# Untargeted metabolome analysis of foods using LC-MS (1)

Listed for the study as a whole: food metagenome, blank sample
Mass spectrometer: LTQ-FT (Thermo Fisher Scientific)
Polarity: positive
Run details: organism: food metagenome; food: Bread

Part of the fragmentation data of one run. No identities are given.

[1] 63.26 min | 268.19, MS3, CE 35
mzs = [212.0567, 252.1971];
intensities = [100, 7];

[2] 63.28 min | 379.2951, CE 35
mzs = [362.3311];
intensities = [100];

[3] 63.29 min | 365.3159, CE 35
mzs = [349.3945, 348.3356, 347.7328];
intensities = [100, 30, 5];

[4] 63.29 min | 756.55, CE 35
mzs = [373.5536];
intensities = [100];

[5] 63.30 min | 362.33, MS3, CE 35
mzs = [344.2972, 345.3242, 256.1567, 327.4478, 255.2184, 212.1322];
intensities = [100, 39, 20, 12, 9, 5];

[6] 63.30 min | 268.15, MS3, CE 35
mzs = [212.1033, 252.1523];
intensities = [100, 7];

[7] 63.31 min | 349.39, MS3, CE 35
mzs = [331.2523, 152.1583, 172.1278, 260.1533, 183.3278, 178.2579, 313.2598, 203.4178, 138.0999, 259.3483, 154.4033, 258.0015, 242.1051, 251.5728, 193.4002, 225.0692];
intensities = [100, 21, 20, 14, 9, 9, 8, 7, 7, 7, 5, 5, 5, 5, 5, 4];

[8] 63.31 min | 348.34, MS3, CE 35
mzs = [276.4128, 317.0847, 163.1435, 229.4665, 171.9538, 226.9500, 307.5887, 155.0934, 259.1967, 277.3823, 331.4585, 162.0880, 201.1906, 211.3671, 135.0705, 156.2107, 327.8993, 221.9285, 301.9839, 330.4032, 138.0175, 128.1024];
intensities = [100, 47, 47, 36, 32, 31, 29, 26, 24, 23, 23, 22, 20, 20, 19, 19, 19, 16, 16, 14, 11, 10];

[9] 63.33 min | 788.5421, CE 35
mzs = [603.5719, 770.4233];
intensities = [100, 6];

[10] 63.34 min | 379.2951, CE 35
mzs = [362.2219];
intensities = [100];

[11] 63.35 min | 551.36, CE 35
mzs = [532.4220, 533.4622, 184.1228, 371.4236];
intensities = [100, 71, 18, 7];

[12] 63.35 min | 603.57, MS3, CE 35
mzs = [247.2779, 321.1814, 325.0922, 529.7990, 245.2008, 265.2098, 305.2103, 207.0091, 319.6222, 178.9688];
intensities = [100, 95, 58, 49, 49, 43, 42, 16, 16, 10];

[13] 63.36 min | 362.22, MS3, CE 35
mzs = [344.2347, 345.3232, 256.1922, 327.3874, 255.0777, 212.0612];
intensities = [100, 26, 17, 16, 8, 5];

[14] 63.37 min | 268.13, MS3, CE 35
mzs = [212.0683, 252.2701];
intensities = [100, 8];

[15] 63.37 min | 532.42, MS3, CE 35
mzs = [473.4417, 337.4236, 474.4217, 187.5541, 251.1048, 139.2898];
intensities = [100, 13, 9, 8, 7, 4];

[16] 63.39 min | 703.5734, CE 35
mzs = [685.5190, 686.5549, 612.7822, 638.4240, 324.2917, 589.2145, 666.2263, 637.6688, 263.9812, 579.7978, 493.6642];
intensities = [100, 71, 18, 17, 9, 9, 9, 9, 7, 5, 5];

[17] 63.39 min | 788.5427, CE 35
mzs = [603.5114, 770.4126];
intensities = [100, 11];

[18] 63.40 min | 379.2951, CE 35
mzs = [362.2181];
intensities = [100];

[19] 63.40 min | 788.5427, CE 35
mzs = [604.6060, 603.5970, 771.5945, 648.5475, 772.8415];
intensities = [100, 19, 11, 6, 6];

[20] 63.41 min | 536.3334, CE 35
mzs = [518.4306, 184.1145];
intensities = [100, 15];

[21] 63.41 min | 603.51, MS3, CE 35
mzs = [263.4956, 339.2955, 399.6724, 319.5109, 175.2437, 301.4120, 341.4362, 247.2638, 529.2721, 265.2297, 425.6425, 325.2739, 249.1059];
intensities = [100, 57, 52, 46, 37, 34, 29, 26, 23, 22, 22, 20, 12];

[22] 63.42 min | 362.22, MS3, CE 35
mzs = [344.2506, 345.3262, 256.1971, 327.3040, 255.2781, 211.1926];
intensities = [100, 35, 21, 13, 6, 5];

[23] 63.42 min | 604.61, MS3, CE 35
mzs = [319.4772, 286.1630, 235.9958];
intensities = [100, 24, 14];

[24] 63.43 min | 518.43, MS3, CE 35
mzs = [500.5359, 184.0754, 335.4579, 243.2089, 373.3551, 279.0876, 446.4230, 423.7213, 360.3177, 441.5528, 385.1719];
intensities = [100, 87, 78, 29, 23, 18, 11, 10, 7, 7, 7];

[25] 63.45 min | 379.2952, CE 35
mzs = [361.2822];
intensities = [100];

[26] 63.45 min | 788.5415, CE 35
mzs = [603.5248, 770.4313];
intensities = [100, 11];

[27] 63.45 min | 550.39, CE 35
mzs = [532.4684, 184.0681];
intensities = [100, 9];

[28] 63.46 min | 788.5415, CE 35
mzs = [604.5073, 603.5418, 771.3735, 772.3427, 616.8469];
intensities = [100, 16, 14, 4, 4];

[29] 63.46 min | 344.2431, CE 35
mzs = [326.2003, 308.2599, 327.2292, 295.0823, 299.1219];
intensities = [100, 15, 8, 8, 6];

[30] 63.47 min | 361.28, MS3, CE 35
mzs = [343.2657, 344.2752, 255.2044, 326.3987, 211.1154];
intensities = [100, 38, 33, 14, 6];

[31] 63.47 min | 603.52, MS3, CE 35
mzs = [265.2706, 529.5717, 341.2733, 450.4875, 413.6968, 319.2532, 282.9932, 473.7002, 245.5155, 303.0851, 205.2813, 235.1503, 263.2923, 340.4548, 511.7396, 401.4848];
intensities = [100, 47, 44, 40, 40, 37, 32, 32, 32, 28, 27, 23, 17, 14, 11, 11];

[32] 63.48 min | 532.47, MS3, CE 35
mzs = [473.3815, 514.3944, 471.3260];
intensities = [100, 11, 4];

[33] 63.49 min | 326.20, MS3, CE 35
mzs = [308.2477, 210.9252, 193.1838, 228.1586, 208.2125, 248.1656, 157.2048, 284.0660, 190.1720];
intensities = [100, 23, 15, 8, 7, 5, 5, 5, 4];

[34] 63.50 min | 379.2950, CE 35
mzs = [361.3070];
intensities = [100];

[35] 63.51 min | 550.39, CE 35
mzs = [532.4408, 183.9944];
intensities = [100, 12];

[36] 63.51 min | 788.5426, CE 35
mzs = [604.5472, 603.7025, 776.0636, 609.6848, 771.3724];
intensities = [100, 48, 7, 6, 6];

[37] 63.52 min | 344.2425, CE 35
mzs = [326.2831, 308.2612, 327.2351, 299.1234, 184.0205];
intensities = [100, 23, 7, 5, 5];

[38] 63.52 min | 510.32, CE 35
mzs = [492.3814, 184.0140, 493.0602];
intensities = [100, 14, 5];

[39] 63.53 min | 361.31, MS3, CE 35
mzs = [343.2205, 344.3097, 255.0759, 326.2898, 211.1328];
intensities = [100, 41, 26, 17, 6];

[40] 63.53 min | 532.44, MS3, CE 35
mzs = [473.3829];
intensities = [100];

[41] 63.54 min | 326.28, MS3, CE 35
mzs = [308.2709, 211.1752, 193.1600, 256.3334, 248.5113, 290.3842, 203.2545, 266.4732, 172.0441];
intensities = [100, 19, 12, 10, 9, 7, 6, 5, 4];

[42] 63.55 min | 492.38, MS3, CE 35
mzs = [474.6412, 309.2093, 181.2590, 477.4848, 415.5559, 149.2593];
intensities = [100, 97, 58, 40, 38, 20];

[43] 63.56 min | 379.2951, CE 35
mzs = [361.2995];
intensities = [100];

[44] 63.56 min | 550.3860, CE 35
mzs = [532.4659, 183.9774];
intensities = [100, 14];

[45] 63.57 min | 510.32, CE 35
mzs = [492.3558, 184.1394];
intensities = [100, 13];

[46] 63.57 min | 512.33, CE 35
mzs = [494.4172, 183.9733];
intensities = [100, 17];

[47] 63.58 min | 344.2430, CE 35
mzs = [326.1633, 308.0999, 326.9181, 299.1999, 313.2178];
intensities = [100, 16, 7, 7, 5];

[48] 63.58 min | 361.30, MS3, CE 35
mzs = [343.3108, 344.2846, 255.2161, 326.4695, 211.2033, 272.2628];
intensities = [100, 40, 28, 13, 5, 4];

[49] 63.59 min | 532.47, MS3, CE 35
mzs = [473.3765, 429.3306, 163.0892];
intensities = [100, 6, 6];

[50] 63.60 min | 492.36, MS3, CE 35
mzs = [474.1654, 415.3465, 474.7783, 183.7779, 309.3647, 198.7968, 456.7601, 184.4333, 249.1020, 273.2671, 217.2629, 235.4942, 166.1671, 221.5603];
intensities = [100, 69, 38, 35, 32, 21, 19, 15, 13, 13, 12, 12, 11, 5];

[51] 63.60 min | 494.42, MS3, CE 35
mzs = [311.2966, 417.2440, 353.7141, 476.3026, 478.6268, 149.1760, 234.3113, 465.9380, 184.0221, 281.3570, 237.2233];
intensities = [100, 24, 20, 19, 13, 11, 9, 7, 6, 6, 5];
